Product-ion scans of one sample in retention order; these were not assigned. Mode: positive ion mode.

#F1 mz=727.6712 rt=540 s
medium at m/z 725.210 724.687 724.215 710.017 706.339 706.066 706.029 703.060 700.163 691.192 686.355 659.045 619.667 593.641 589.645 443.775 423.014 419.368 417.371 301.231 251.744 209.213.
tall at m/z 725.736 725.396 725.065 723.747 707.042 706.383 705.721 685.655 661.671 659.675 266.039 227.022.

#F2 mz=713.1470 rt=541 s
tall at m/z 710.720 710.197 693.093 692.712 691.361 688.274 688.023 687.804 683.690 682.567 664.693 647.753 624.114 536.842 445.524 436.420 431.399 429.391 427.422 425.406 422.740 419.442 416.304 403.368 402.358 365.263 357.309 314.028 305.069 266.048 252.862 231.270 216.996 173.206 130.026.

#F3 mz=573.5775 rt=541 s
short at m/z 571.476 514.437 507.557 506.498 443.490 431.453 385.665 369.318 349.317 319.333 291.270 290.282 289.265 275.257 266.053 264.184 263.206 247.164 222.046 208.853 198.041 196.182 179.201 176.197 166.178 161.138 159.015 149.146 145.809.
medium at m/z 410.409 262.233 231.122 145.147.
tall at m/z 261.228.

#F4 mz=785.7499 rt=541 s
tall at m/z 783.844 783.812 783.297 783.008 765.774 763.915 763.762 760.391 758.642 661.661 557.556 531.524 529.493 527.478 503.462 501.430 485.445 460.004 403.378 360.010 345.314 329.338 295.035 291.225 291.151 278.058 277.229 275.213 266.039 257.047 237.016 227.021 159.168 159.012 107.995 80.920.

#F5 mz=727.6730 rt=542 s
medium at m/z 724.913 711.878 708.118 706.663 700.655 692.592 691.166 684.099 680.888 662.628 605.578 402.325.
tall at m/z 726.016 725.768 725.688 725.343 725.022 723.699 706.313 705.990 705.667 691.119 686.602 685.607 656.616 592.592 445.360 415.385 266.028 227.007.

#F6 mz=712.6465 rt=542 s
tall at m/z 710.950 710.670 710.195 709.768 709.673 709.331 692.959 690.179 689.628 687.969 686.963 686.676 686.311 684.968 667.489 660.642 648.632 647.743 645.612 626.645 598.883 493.433 487.445 441.074 429.375 366.229 341.295 333.257 305.042 285.140 266.028 227.004 209.200 91.002 67.001.

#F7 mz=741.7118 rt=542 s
medium at m/z 739.795 738.689 738.126 738.047 717.633 717.026 716.669 716.361 713.158 712.141 707.716 707.145 669.124 666.955 607.032 603.021 470.043 459.339 359.855 334.039 266.028 235.192 133.015 117.122.
tall at m/z 739.727 739.675 485.403 458.415 431.021 363.017 227.008 176.199.

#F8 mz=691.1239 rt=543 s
tall at m/z 689.137 688.702 688.635 688.154 687.972 687.683 686.978 667.962 667.617 667.294 657.645 645.094 601.653 560.563 559.340 558.992 555.564 531.508 489.522 450.741 431.386 407.338 402.353 402.026 386.762 377.323 351.262 351.137 347.361 338.194 309.282 266.029 261.257 227.006 191.146.

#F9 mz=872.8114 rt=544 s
medium at m/z 869.813 862.651 844.775 805.592 759.189 755.610 728.181 724.092 703.035 699.630 692.759 614.552 574.562 567.024 560.635 559.639 548.351 537.015 520.185 484.458 462.108 460.389 439.076 431.014 402.032 399.244 363.002 337.190 327.119 266.023 249.212 232.248.
tall at m/z 872.819 870.829 869.865 227.007.

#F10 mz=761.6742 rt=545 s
short at m/z 759.684 758.589 757.772 750.929 745.082 729.720 727.182 692.844 503.447 489.167 448.047 427.395 407.334 402.056 359.274 353.169 319.322 307.249 266.033 235.211 233.186 227.017 218.980 198.886 197.878 159.007 97.092.
medium at m/z 759.776 759.732 758.765 738.701 729.214 365.240.
tall at m/z 728.714 728.214 727.710.

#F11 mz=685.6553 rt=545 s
short at m/z 683.799 629.275 628.607 537.261 532.299 495.495 470.070 440.402 429.431 428.436 414.085 390.223 387.349 384.294 372.899 371.329 369.848 363.064 362.818 362.299 352.326 327.130 299.353 290.253 269.862 259.243 235.193 189.219 144.974 130.020.
medium at m/z 431.399 429.375 403.365 402.387.
tall at m/z 402.343 401.343.

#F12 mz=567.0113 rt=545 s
short at m/z 565.062 564.601 545.521 507.354 506.499 451.092 433.328 431.141 413.397 397.477 364.025 360.968 330.289 310.387 299.167 277.263 267.232 266.076 266.036 265.211 262.049 260.253 257.163 228.016 209.131 198.037 173.203 160.115 160.029 91.016 64.980 63.010.
medium at m/z 363.029 261.204 159.009.
tall at m/z 227.014.

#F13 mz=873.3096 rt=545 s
medium at m/z 840.303 832.424 802.686 726.279 670.219 633.693 632.622 560.608 538.065 401.320 351.096 333.303 330.238 329.122 131.027 117.127.
tall at m/z 870.897 870.834 869.878 862.259 810.825 559.685 535.451 499.051 479.082 470.056 431.038 416.066 402.039 369.340 363.020 335.271 266.039 227.014 199.007 184.907.

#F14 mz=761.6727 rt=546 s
short at m/z 759.808 759.740 759.518 758.770 758.730 757.729 745.748 730.206 727.788 714.970 698.791 421.339 402.032 227.007 216.974.
medium at m/z 729.196.
tall at m/z 728.696 728.194 727.693.

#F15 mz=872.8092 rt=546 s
medium at m/z 870.297 869.326 868.804 810.833 784.559 771.041 714.736 678.040 560.674 470.040 378.993 325.158 307.234 296.027 295.186 295.017.
tall at m/z 870.847 869.928 869.858 869.814 868.860 605.023 559.667 431.018 402.038 365.249 363.014 341.160 305.299 305.261 266.036 227.008 169.083 168.112 159.000 115.149.

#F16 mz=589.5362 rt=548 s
medium at m/z 587.669 587.558 587.064 586.580 586.527 585.576 570.962 548.120 465.457 403.254 374.102 365.201 365.011 351.294 341.306 331.285 320.935 305.236 303.272 285.051 274.794 255.065 252.951 249.984 228.997 227.006 188.174 184.933 159.009 91.960.
tall at m/z 589.544.

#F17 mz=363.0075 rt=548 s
medium at m/z 361.356 361.282 347.206 333.271 325.128 322.226 318.187 317.273 301.208 293.292 289.209 280.180 279.246 277.231 265.304 252.171 249.246 249.038 246.185 243.192 243.152 225.156 203.757 193.127 165.127 163.112 156.989 137.845 125.091 80.036 58.072.
tall at m/z 361.317 227.000 159.002.

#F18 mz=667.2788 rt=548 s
medium at m/z 665.362 665.293 664.694 664.629 642.265 619.563 616.182 599.606 499.022 496.471 425.509 387.311 363.007 343.064 311.364 285.118 259.150 243.232 228.002 225.197 216.965 198.008 183.145 175.149 159.000 83.885.
tall at m/z 667.277 383.305 227.002.

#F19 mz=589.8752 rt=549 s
tall at m/z 588.251 587.943 587.694 587.648 587.555 587.027 583.491 581.825 470.029 457.307 457.060 443.009 335.273 313.250 303.244 300.946 291.167 276.223 275.216 274.211 266.014 263.242 263.184 259.224 249.118 207.131.

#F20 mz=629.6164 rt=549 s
medium at m/z 627.925 627.553 622.974 621.481 596.571 560.694 560.481 544.488 475.433 397.157 377.316 373.301 348.289 348.268 345.266 319.344 319.253 318.231 305.023 301.246 277.318 269.320 264.327 249.152 226.992 209.013 205.155 180.110 177.126 158.999 96.100.
tall at m/z 627.586 347.281 317.231.

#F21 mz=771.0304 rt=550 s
medium at m/z 771.037 769.163 768.738 767.774 767.697 724.997 705.152 701.587 633.356 582.506 558.554 488.402 485.373 484.027 482.401 458.356 430.999 375.285 362.986 349.253 345.295 337.155 303.244 284.903 265.995 243.994 229.005 195.132 164.966 161.067 133.126 130.008.
tall at m/z 487.384 266.019 226.992 158.992.

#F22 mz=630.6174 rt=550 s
medium at m/z 628.880 628.131 627.555 626.736 590.500 560.484 467.019 374.306 373.311 348.288 347.284 345.274 319.232 318.227 315.227 304.224 301.200 295.071 294.992 253.191 226.992 153.123 149.118 131.108 111.061 90.995 87.056.
tall at m/z 628.552 628.213 317.231 158.995.

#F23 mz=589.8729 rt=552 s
tall at m/z 588.337 587.669 587.622 587.587 587.538 586.552 583.036 582.124 558.508 530.272 520.513 485.494 371.227 370.343 347.288 303.248 289.251 287.047 262.869 261.198 249.211 235.103 226.999 187.138 172.143 158.992.

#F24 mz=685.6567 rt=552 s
short at m/z 684.118 683.630 683.297 673.559 667.266 666.825 662.211 605.569 599.555 543.501 431.364 429.335 404.321 400.329 395.434 322.092 315.272 314.037 305.046 297.346 275.924 272.246 266.019 260.158 249.725 200.145 194.194 179.111 119.108.
medium at m/z 682.648 403.329.
tall at m/z 402.318 401.312.

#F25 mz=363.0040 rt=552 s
medium at m/z 361.315 360.342 360.067 352.432 328.281 325.233 323.260 322.324 318.266 317.306 303.229 303.187 297.137 294.251 293.252 289.194 264.079 260.190 256.218 252.925 252.887 245.793 243.153 227.000 217.260 205.155 191.119 163.117 161.003 159.980 128.132.
tall at m/z 158.997.

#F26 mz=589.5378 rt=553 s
tall at m/z 587.659 587.559 587.022 586.570 583.029 580.171 569.401 555.479 552.989 376.882 333.269 331.280 312.276 303.246 231.246 229.191 217.037 204.228 121.127 95.102 78.911.

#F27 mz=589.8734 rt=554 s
tall at m/z 587.671 587.592 584.652 521.526 500.845 384.272 333.291 323.364 279.128 266.016 262.134 261.235 261.207 235.823 233.888 227.000 191.103 155.103 130.009 112.956 55.963.

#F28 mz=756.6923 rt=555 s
medium at m/z 754.683 754.347 753.749 753.701 752.719 731.636 727.661 722.151 719.188 717.051 715.626 711.614 697.326 692.734 687.695 685.123 678.705 497.436 470.031 463.255 447.360 443.390 431.007 363.010 361.242 337.177 330.364 319.293 271.037 266.016 229.201 198.040 179.147 130.036.
tall at m/z 756.683 227.000.

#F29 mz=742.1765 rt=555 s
medium at m/z 739.655 738.169 723.921 717.658 677.731 674.282 633.641 605.573 560.395 541.043 493.369 489.477 470.020 461.394 457.414 455.353 444.404 387.083 370.289 362.995 359.292 337.208 334.021 322.931 316.283 305.055 256.916 231.271 223.189 198.028 173.187 158.997.
tall at m/z 716.652 266.020 227.001 130.016.

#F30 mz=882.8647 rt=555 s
medium at m/z 881.105 880.868 879.727 878.721 861.517 861.406 829.787 825.845 815.692 814.816 814.733 813.785 626.536 619.131 603.452 541.492 529.371 510.059 509.030 499.004 472.084 441.044 433.012 399.434 365.024 363.987 363.004 318.295 287.044 243.188 144.108 130.011 127.103.
tall at m/z 882.855 713.026 227.001.

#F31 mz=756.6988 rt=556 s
medium at m/z 755.065 754.766 754.748 754.373 753.382 752.735 738.463 736.016 735.727 735.046 727.713 723.740 723.681 720.215 719.689 713.685 690.159 687.692 667.930 663.276 564.509 481.440 431.030 402.049 353.190 351.129 349.286 334.038 322.161 310.076 306.080 295.010 237.067 227.109.
tall at m/z 712.580 227.011.

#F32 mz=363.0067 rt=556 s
medium at m/z 265.218 252.908 247.129 138.903 54.071.
tall at m/z 361.331 361.286 360.328 356.967 332.070 321.227 321.088 318.286 306.696 305.197 297.049 295.252 290.013 289.215 282.156 276.076 253.902 251.790 251.235 251.021 244.168 243.165 229.061 227.124 227.013 198.041 175.083 159.008 158.920 103.943 53.963.

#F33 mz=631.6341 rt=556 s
short at m/z 628.511 531.513 320.333 291.231 214.105 91.000.
medium at m/z 630.093 629.602 628.605 628.269 599.810 594.062 589.899 587.942 587.600 586.602 562.620 530.510 474.439 431.026 419.359 375.356 373.339 347.308 345.299 337.200 319.342 317.252 261.220 228.012.
tall at m/z 629.641 629.273 628.930 363.022 227.013 159.008.

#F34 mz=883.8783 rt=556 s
tall at m/z 881.928 881.848 881.767 881.367 881.164 876.853 861.761 860.798 851.830 827.810 778.801 772.940 742.079 703.795 628.562 609.144 593.089 575.595 559.648 557.091 553.132 509.070 503.005 437.311 425.014 417.390 400.035 395.138 357.151 289.255 235.190 227.049 227.013 216.981 201.013 185.193.

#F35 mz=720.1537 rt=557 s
medium at m/z 718.205 716.739 716.701 700.996 698.019 694.677 686.661 678.813 666.964 665.896 654.679 653.652 649.697 622.240 559.111 555.529 529.302 499.084 397.377 380.018 379.278 266.031 243.997 214.213 159.007 147.044 107.093.
tall at m/z 717.701 717.382 717.209 716.371 363.014 227.012.

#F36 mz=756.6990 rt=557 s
medium at m/z 742.923 661.042 499.024 201.204 159.002.
tall at m/z 754.740 754.398 754.252 753.838 753.747 753.699 730.331 727.673 725.170 724.674 724.201 707.008 691.631 530.441 506.703 490.777 473.401 463.458 429.342 365.228 227.006 225.172 130.023.

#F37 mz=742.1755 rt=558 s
medium at m/z 740.221 740.181 739.705 739.226 738.739 738.556 736.142 717.715 717.037 709.103 697.496 697.002 679.514 675.771 642.602 473.067 433.323 432.020 431.389 431.297 395.308 363.014 305.062 272.261 229.008 210.063 208.223 201.015 198.027 159.011.
tall at m/z 742.184 470.047 402.042 266.031 227.008.

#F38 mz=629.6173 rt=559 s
short at m/z 627.611 626.885 626.683 626.646 619.562 560.509 555.640 542.740 445.374 418.359 360.384 357.351 349.297 348.301 347.356 320.267 319.266 315.324 306.248 299.230 295.342 283.914 269.325 244.241 227.002 218.973 156.030 130.017 123.113 109.057 95.109 81.949.
medium at m/z 347.305 345.289 318.257.
tall at m/z 317.251.

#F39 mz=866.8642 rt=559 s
tall at m/z 864.865 864.823 864.197 863.850 797.712 751.736 720.188 718.796 616.569 615.575 598.591 583.584 570.561 567.571 501.096 495.441 490.082 479.481 460.406 429.367 405.004 396.851 396.091 363.015 348.345 346.310 305.257 295.024 227.006 220.172 218.144 194.141 171.157 159.003 135.148 95.882.

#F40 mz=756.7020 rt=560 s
tall at m/z 755.193 754.782 754.727 754.403 754.082 753.814 753.712 752.783 750.379 749.273 735.397 717.804 712.884 708.718 707.430 694.017 692.803 627.480 589.302 496.469 494.999 448.351 447.117 363.015 355.366 305.065 287.312 266.036 227.014 160.053 159.158 159.011.

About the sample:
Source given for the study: LapTop
Instrument: maXis
Study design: 47 runs from 96-well plate positions, measured on a maXis instrument.
Title: LapTop v2
Accession: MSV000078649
